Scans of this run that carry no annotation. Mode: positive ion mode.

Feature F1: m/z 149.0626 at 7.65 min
149.0629,999
105.0354,253
102.0945,63
106.0403,51

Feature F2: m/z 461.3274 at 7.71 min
459.3530,999
445.3660,731
461.3270,616
443.3131,581
203.1278,563
415.3584,559
109.1049,511
187.1131,511
301.1803,506
444.3983,497

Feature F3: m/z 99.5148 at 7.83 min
99.5139,999
97.0174,361
75.5084,46

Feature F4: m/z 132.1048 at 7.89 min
132.1046,999
86.1001,404
111.0234,173
87.1037,88
130.1624,88
100.0183,84
109.8840,78
117.9621,77
126.9619,61
116.9754,27

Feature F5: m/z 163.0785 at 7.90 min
105.0360,999
163.0775,524
100.1217,285
104.8464,260
91.0580,215
106.0405,206
151.9607,169
114.0125,136
93.0720,111
119.0918,54

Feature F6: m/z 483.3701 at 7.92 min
483.3687,999
481.3494,266
227.1304,194
481.2444,190
463.3843,184
143.1077,182
171.1059,164
361.3222,147
379.2296,143
434.3812,135

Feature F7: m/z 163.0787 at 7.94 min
105.0368,999
163.0779,613
106.0363,311
102.0302,198

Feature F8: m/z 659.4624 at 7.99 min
117.0929,999
563.3754,714
215.1465,643
186.1276,597
657.4875,538
175.1381,532
233.1754,467
115.0795,402
505.3323,397
214.1381,344

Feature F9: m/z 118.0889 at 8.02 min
118.0893,999
107.5214,268
99.0445,152

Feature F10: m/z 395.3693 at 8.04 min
395.3704,999
377.3275,921
147.1246,577
105.0378,439
151.1532,439
125.0609,422
123.1193,411
283.2548,405
203.1879,394
159.1217,389

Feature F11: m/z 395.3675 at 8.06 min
395.3680,999
133.1045,581
227.1962,548
135.1177,494
97.1015,423
145.1058,418
133.1007,407
377.3311,407
95.1003,391
241.1938,391

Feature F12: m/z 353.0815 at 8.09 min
331.3081,999
93.0738,534
183.2124,513
351.2095,513
299.2786,506
353.0797,479
99.0305,472
131.0867,472
277.2378,465
121.1043,458

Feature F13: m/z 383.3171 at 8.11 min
383.3152,999
338.3474,111
381.3489,110
381.1294,109
95.0887,87
185.1630,83
159.1206,77
125.1340,76
142.1273,75
193.2008,75

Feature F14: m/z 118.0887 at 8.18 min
118.0876,999
118.1246,147

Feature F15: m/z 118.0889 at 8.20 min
118.0886,999
89.0733,140
94.9453,111

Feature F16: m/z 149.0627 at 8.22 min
149.0631,999
105.0355,325
141.9829,130
106.0384,120
103.9446,88
116.9732,78

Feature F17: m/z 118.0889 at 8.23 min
118.0877,999
101.0627,194
110.6752,124
106.5302,113

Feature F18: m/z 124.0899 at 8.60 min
124.0891,999
83.0733,101

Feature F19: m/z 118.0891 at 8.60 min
118.0889,999
97.2251,224
112.9664,112
101.1467,76

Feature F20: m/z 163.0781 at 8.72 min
163.0795,999
159.9861,622
91.0599,614
144.0583,421
106.0425,368
105.0359,350
143.9605,315
117.9816,114

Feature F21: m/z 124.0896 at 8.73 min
124.0896,999
108.9338,87
105.9606,86
116.9689,75
115.9670,71
107.0849,59

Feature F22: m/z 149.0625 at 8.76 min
149.0617,999
105.0368,179
106.0362,117
102.9962,104
116.9731,100

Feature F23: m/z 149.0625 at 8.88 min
149.0642,999
105.0337,154
106.0384,114
116.9646,84

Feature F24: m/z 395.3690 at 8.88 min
395.3696,999
393.2146,734
159.1171,729
195.1241,662
377.3351,606
337.1086,494
145.1064,474
255.2109,438
115.9714,372
165.1869,352

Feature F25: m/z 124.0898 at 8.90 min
124.0890,999
106.0998,60
82.9628,54
83.0606,53
81.0386,52

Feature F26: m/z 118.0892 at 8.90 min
118.0884,999
100.0740,150
101.9600,139
82.0222,99
115.9650,95

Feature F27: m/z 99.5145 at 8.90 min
99.0584,999
99.5149,655

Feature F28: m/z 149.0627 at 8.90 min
149.0619,999
105.0337,390
132.0675,153
117.1259,101
132.1017,99
116.9883,84
121.1155,37
105.1009,35

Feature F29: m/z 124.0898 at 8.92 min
124.0888,999
106.0753,63
103.0024,59
120.8335,59
112.0829,17

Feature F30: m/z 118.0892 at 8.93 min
118.0895,999
101.0608,115

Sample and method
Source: Homo sapiens
Acquired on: maXis
Preparation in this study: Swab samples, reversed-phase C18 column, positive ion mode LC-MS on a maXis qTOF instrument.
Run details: material: swab, mouth; method: C18 column, positive mode, maXis
Study: Surferbiome Morocco
Tags: surferbiome, americangut
